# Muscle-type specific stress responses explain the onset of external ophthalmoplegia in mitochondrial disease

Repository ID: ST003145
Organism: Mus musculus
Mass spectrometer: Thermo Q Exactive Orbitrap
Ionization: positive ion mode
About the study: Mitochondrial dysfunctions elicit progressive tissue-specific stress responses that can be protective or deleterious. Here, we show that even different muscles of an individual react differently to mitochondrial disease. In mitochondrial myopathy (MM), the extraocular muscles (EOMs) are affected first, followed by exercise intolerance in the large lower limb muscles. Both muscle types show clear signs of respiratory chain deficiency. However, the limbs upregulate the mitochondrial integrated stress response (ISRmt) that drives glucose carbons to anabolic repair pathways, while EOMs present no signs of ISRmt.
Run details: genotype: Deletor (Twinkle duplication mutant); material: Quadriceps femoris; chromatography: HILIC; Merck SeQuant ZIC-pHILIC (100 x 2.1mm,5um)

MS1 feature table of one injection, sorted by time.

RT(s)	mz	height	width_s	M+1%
639	272.172	3.3e5	12	-
639	172.116	2.9e5	33	-
639	144.982	2.0e5	28	-
639	383.095	1.9e5	8	-
639	215.223	1.4e5	6	-
639	183.087	1.2e5	8	-
641	60.045	2.4e6	8	-
641	59.061	1.5e6	9	-
641	285.120	1.2e6	10	-
641	211.119	7.2e5	10	-
641	88.076	4.9e5	13	-
641	214.012	3.8e5	6	-
641	248.032	2.5e5	24	-
641	327.166	2.0e5	15	-
641	74.071	2.0e5	9	-
641	163.978	1.7e5	12	-
641	133.061	1.7e5	8	-
641	102.066	1.5e5	14	-
641	336.140	1.4e5	7	-
642	250.051	1.7e6	10	-
642	88.039	1.7e6	12	-
642	276.167	7.2e5	8	-
642	132.037	2.7e5	13	-
642	212.084	2.6e5	7	-
642	249.637	2.2e5	10	-
642	201.054	1.8e5	9	-
642	203.114	1.6e5	8	-
642	306.093	1.5e5	15	-
642	140.082	1.4e5	10	-
643	218.150	8.7e5	7	-
643	273.119	7.6e5	10	-
643	448.166	6.8e5	9	24
643	116.034	6.7e5	6	-
643	248.161	4.0e5	7	-
643	239.081	2.8e5	8	-
643	345.140	1.6e5	13	-
644	214.059	1.9e6	8	8
644	246.156	1.1e6	9	-
644	527.071	3.5e5	8	-
644	150.076	3.4e5	9	-
644	343.165	3.4e5	15	-
644	76.041	2.6e5	9	-
644	309.129	2.0e5	9	-
644	333.177	1.7e5	6	-
644	386.900	1.5e5	12	-
644	256.069	1.5e5	10	-
644	209.154	1.5e5	34	-
644	259.060	1.3e5	5	-
645	70.065	1.4e6	7	-
645	164.092	8.1e5	8	-
645	328.125	5.7e5	7	-
645	74.024	5.3e5	9	-
645	117.066	5.2e5	8	-
645	429.202	2.6e5	7	-
645	171.090	1.3e5	8	-
646	418.156	2.0e6	9	17
646	245.061	1.4e6	9	16
646	476.161	1.2e6	9	25
646	378.072	9.8e5	9	-
646	132.073	7.4e5	10	-
646	560.079	5.0e5	9	-
646	112.051	4.8e5	9	-
646	201.087	4.0e5	8	-
646	380.124	3.7e5	8	-
646	360.061	3.5e5	9	-
646	225.132	3.3e5	33	-
646	210.977	2.3e5	11	-
646	136.062	2.3e5	41	-
646	212.087	2.2e5	20	-
646	180.062	1.8e5	9	-
646	278.081	1.4e5	8	-
648	351.199	7.9e5	8	-
648	249.064	6.9e5	16	-
648	306.059	6.4e5	7	-
648	264.040	5.1e5	9	-
648	176.114	4.7e5	11	-
648	387.191	3.8e5	9	-
648	200.103	3.6e5	11	-
648	298.097	3.3e5	18	-
648	232.093	3.2e5	13	-
648	275.135	2.7e5	14	-
648	176.119	1.8e5	11	-
648	168.069	1.7e5	22	-
648	219.111	1.5e5	10	-
648	326.254	1.4e5	27	-
648	220.093	1.3e5	11	-
648	124.059	1.2e5	29	-
649	113.071	1.3e6	11	-
649	160.074	3.8e5	11	-
649	364.064	2.3e5	7	-
649	291.130	1.6e5	16	-
649	196.081	1.5e5	15	-
649	151.087	1.5e5	19	-
649	146.081	1.3e5	28	-
650	177.101	1.8e6	11	7
650	70.065	1.8e6	11	-
650	116.071	8.6e5	16	-
650	133.097	5.9e5	12	-
650	222.113	5.8e5	38	-
650	115.087	5.7e5	11	-
650	515.138	4.9e5	9	-
650	139.123	4.3e5	32	-
650	247.048	4.0e5	30	-
650	158.093	3.9e5	12	-
650	453.138	3.8e5	14	-
650	190.048	3.6e5	9	-
650	140.011	3.5e5	13	-
650	130.098	3.0e5	9	-
650	166.086	2.6e5	36	-
650	174.017	2.0e5	5	-
650	240.143	1.9e5	23	-
650	664.171	1.8e5	12	-
650	198.185	1.6e5	19	-
650	345.035	1.4e5	7	-
650	288.119	1.3e5	12	-
651	98.984	1.2e6	12	-
651	248.053	8.0e5	13	-
651	141.066	3.1e5	13	-
651	114.055	1.9e5	13	-
651	198.085	1.9e5	8	-
651	246.080	1.5e5	22	-
651	115.123	1.3e5	25	-
652	268.983	3.3e5	11	-
652	376.145	3.2e5	13	-
652	462.896	2.6e5	14	101
652	226.038	2.4e5	9	-
652	176.039	2.3e5	7	-
652	131.118	1.6e5	19	-
652	400.075	1.4e5	9	-
653	59.061	1.5e6	20	-
653	116.011	8.6e5	11	-
653	195.006	8.5e5	9	-
653	302.064	8.1e5	9	-
653	284.053	7.8e5	9	12
653	202.108	3.1e5	9	-
653	300.085	2.8e5	9	-
653	500.139	2.4e5	5	-
653	343.143	2.1e5	13	-
653	441.100	2.0e5	11	-
653	160.097	1.2e5	13	-
655	224.128	2.2e6	61	-
655	276.119	1.7e6	13	10
655	231.027	1.6e6	11	-
655	315.059	1.1e6	9	9
655	205.082	8.0e5	14	12
655	97.028	5.5e5	8	-
655	339.070	4.3e5	9	-
655	258.109	4.1e5	11	-
655	145.050	3.6e5	20	-
655	204.087	3.5e5	18	-
655	85.028	3.1e5	12	-
655	362.999	2.9e5	11	-
655	58.065	2.3e5	11	-
655	492.193	2.1e5	11	-
655	133.050	2.1e5	9	-
655	573.143	2.0e5	9	-
655	423.020	1.5e5	6	-
655	497.057	1.5e5	8	-
655	146.981	1.5e5	14	-
655	274.092	1.3e5	11	-
655	332.086	1.3e5	8	-
656	83.060	2.8e6	11	-
656	342.070	1.2e6	9	11
656	608.089	6.9e5	9	23
656	259.093	2.6e5	7	-
656	625.116	2.6e5	11	-
656	360.173	2.3e5	8	-
656	282.118	2.1e5	13	-
656	130.061	1.8e5	9	-
656	113.107	1.8e5	23	-
656	180.087	1.6e5	14	-
656	306.264	1.4e5	32	-
657	325.113	2.5e6	20	-
657	270.101	2.0e6	9	-
657	123.055	1.6e6	98	-
657	342.140	1.4e6	15	-
657	332.157	1.3e6	9	13
657	163.060	5.7e5	19	-
657	137.046	5.4e5	16	-
657	212.043	4.8e5	7	-
657	667.159	2.7e5	8	-
657	324.059	2.3e5	11	-
657	119.058	1.8e5	8	-
657	127.039	1.4e5	19	-
658	101.035	4.1e5	8	-
658	615.155	2.9e5	9	-
658	329.149	2.2e5	7	-
658	257.153	2.0e5	16	-
658	702.266	1.9e5	11	40
659	399.145	2.7e6	9	17
659	388.181	1.4e6	11	16
659	365.106	5.2e5	14	-
659	187.072	3.0e5	12	-
659	443.134	2.8e5	13	-
659	116.107	2.3e5	38	-
659	383.077	2.2e5	8	-
659	157.074	2.0e5	9	-
659	250.094	1.9e5	9	-
659	277.140	1.7e5	7	-
659	446.187	1.7e5	11	-
659	260.053	1.5e5	8	-
660	191.066	4.9e5	7	-
660	326.117	3.5e5	16	-
660	324.129	2.1e5	15	-
660	164.067	1.8e5	23	-
662	177.087	4.0e5	7	-
662	162.076	2.3e5	9	-
662	196.170	1.3e5	28	-
663	171.113	2.8e6	50	-
663	194.085	2.6e6	44	-
663	214.091	2.0e6	32	8
663	190.108	9.8e5	34	10
663	262.104	9.8e5	9	14
663	230.043	7.6e5	27	-
663	232.129	4.5e5	7	-
663	313.151	4.0e5	8	-
663	202.180	3.4e5	36	-
663	212.085	3.3e5	25	-
663	148.097	3.1e5	11	-
663	255.065	2.9e5	8	-
663	58.065	2.4e5	6	-
663	212.106	2.3e5	7	-
663	260.135	2.2e5	11	-
663	284.197	2.0e5	20	-
663	243.109	1.7e5	8	-
663	193.134	1.7e5	22	-
663	182.058	1.6e5	5	-
663	176.067	1.5e5	5	-
663	145.061	1.5e5	8	-
663	212.032	1.3e5	11	-
663	286.096	1.3e5	11	-
663	132.066	1.3e5	15	-
664	691.171	1.2e6	7	25
664	235.093	5.4e5	11	-
664	275.172	1.7e5	8	-
664	256.166	1.6e5	20	-
665	387.010	1.7e6	17	-
665	347.229	6.4e5	13	-
665	371.037	5.9e5	21	-
665	245.042	3.0e5	8	-
666	578.090	2.6e5	12	-
666	504.124	2.1e5	20	-
666	303.178	1.6e5	7	-
666	279.159	1.3e5	48	-
667	428.037	2.7e6	17	13
667	349.224	3.4e5	16	-
667	331.044	2.1e5	14	-
667	462.113	1.5e5	16	-
669	87.262	5.1e5	15	-
669	348.233	1.4e5	14	-
670	97.027	6.1e5	15	-
670	77.453	5.8e5	9	-
670	776.084	3.4e5	13	-
670	388.014	2.2e5	20	-
670	137.036	1.7e5	10	-
671	77.454	2.5e6	8	-
671	366.081	5.3e5	14	-
671	320.092	4.9e5	21	-
671	77.566	4.6e5	9	-
671	64.340	1.6e5	9	-
672	138.043	2.3e6	12	9
672	233.067	2.0e6	15	13
672	82.053	1.5e6	7	-
672	98.984	8.7e5	13	-
672	115.039	8.4e5	7	-
672	119.035	7.6e5	9	-
672	102.128	1.9e5	16	-
672	150.091	1.8e5	19	-
672	349.747	1.7e5	8	-
672	160.062	1.6e5	14	-
672	178.072	1.4e5	14	-
673	133.074	2.5e6	5	-
673	126.022	1.8e6	5	-
673	474.069	7.3e5	5	-
673	560.143	3.2e5	19	-
673	735.056	2.6e5	15	-
673	412.050	2.3e5	16	-
674	349.072	1.3e6	17	-
674	349.096	3.0e5	16	-
676	490.074	1.6e6	9	14
676	233.113	3.0e5	9	-
676	256.166	1.4e5	8	-
676	204.098	1.3e5	10	-
677	142.027	1.7e6	9	-
677	394.112	1.1e6	19	13
677	137.042	6.8e5	5	-
677	206.114	3.3e5	8	-
677	384.151	2.2e5	13	-
677	338.077	2.0e5	9	-
677	302.081	1.6e5	22	-
678	452.118	3.9e5	19	-
678	180.087	3.6e5	13	-
678	427.031	2.6e5	12	-
678	261.120	2.5e5	14	-
678	290.146	2.1e5	7	-
678	212.105	2.1e5	8	-
678	262.151	1.9e5	7	-
678	157.074	1.7e5	12	-
678	196.081	1.6e5	7	-
678	167.107	1.5e5	3	-
678	249.057	1.4e5	19	-
678	326.253	1.3e5	13	-
679	123.040	4.7e5	15	-
679	110.071	3.4e5	11	-
679	143.118	2.8e5	8	-
679	214.099	2.4e5	11	-
679	217.082	2.1e5	32	-
679	672.106	2.0e5	8	-
679	289.162	1.8e5	6	-
679	243.109	1.7e5	7	-
679	215.094	1.4e5	13	-
679	58.021	1.3e5	18	-
679	301.151	1.2e5	7	-
680	59.061	1.4e6	6	-
680	61.040	1.0e6	59	-
680	304.161	3.7e5	8	-
680	97.040	3.5e5	7	-
680	254.042	3.0e5	11	-
680	276.084	2.4e5	7	-
680	194.048	2.3e5	6	-
680	461.046	2.2e5	13	-
680	175.083	2.0e5	7	-
680	164.067	1.7e5	7	-
680	192.033	1.3e5	14	-
681	248.053	2.6e6	15	-
681	258.110	1.2e6	5	-
681	148.061	1.1e6	5	-
681	335.074	9.9e5	8	14
681	474.070	9.7e5	5	-
681	204.123	9.0e5	5	-
681	348.071	5.7e5	13	-
681	219.098	5.2e5	7	-
681	84.044	4.4e5	5	-
681	112.050	3.6e5	6	-
681	329.005	3.2e5	12	-
681	205.082	3.0e5	9	-
681	121.069	2.7e5	5	-
681	240.142	2.3e5	11	-
681	268.982	2.0e5	6	-
681	128.071	1.8e5	9	-
681	384.295	1.6e5	6	-
681	143.154	1.5e5	5	-
681	101.071	1.4e5	5	-
681	204.087	1.4e5	8	-
681	143.082	1.3e5	7	-
681	95.060	1.3e5	5	-
681	371.316	1.2e5	8	-
683	447.031	2.4e6	8	11
683	505.177	3.3e5	19	-
683	422.036	1.4e5	6	-
684	389.132	3.1e5	11	15
684	545.009	2.6e5	9	-
686	276.156	4.3e5	13	12
686	262.140	2.4e5	18	-
686	243.027	2.2e5	11	-
686	300.984	1.8e5	36	-
686	163.060	1.2e5	20	-
687	487.166	3.7e5	17	-
687	263.053	2.6e5	9	-
687	219.134	2.6e5	9	-
687	357.934	1.6e5	30	-
687	278.064	1.4e5	18	-
688	605.895	2.9e5	18	-
688	511.108	2.8e5	9	19
688	58.022	2.4e5	15	-
688	588.869	1.6e5	18	-
690	116.011	1.6e6	24	-
690	196.961	1.4e6	21	-
690	325.113	6.1e5	19	-
690	294.938	5.4e5	21	-
690	414.884	2.5e5	21	-
690	703.872	1.3e5	19	-
691	603.153	1.2e6	15	20
691	311.965	1.1e6	20	-
691	409.941	1.0e6	20	-
691	507.919	7.9e5	19	-
691	213.988	7.4e5	21	-
691	98.984	6.6e5	23	-
691	490.892	3.6e5	19	-
691	336.894	2.9e5	24	-
691	342.140	1.8e5	18	-
692	447.068	9.7e5	9	11
692	392.915	7.5e5	20	-
692	524.208	3.1e5	19	-
692	701.130	1.3e5	14	-
694	353.921	1.5e5	23	-
696	140.011	1.9e5	24	-
697	191.066	7.2e5	8	7
698	171.005	1.1e6	7	2
698	256.928	3.3e5	30	-
698	219.006	3.2e5	8	-
698	261.037	3.1e5	10	-
698	273.037	2.8e5	10	-
698	188.032	2.1e5	8	-
698	190.119	1.9e5	11	-
700	83.060	2.2e6	12	-
702	427.095	3.9e5	10	16
702	400.145	2.7e5	8	14
703	137.046	2.5e6	13	-
703	90.055	1.2e6	25	-
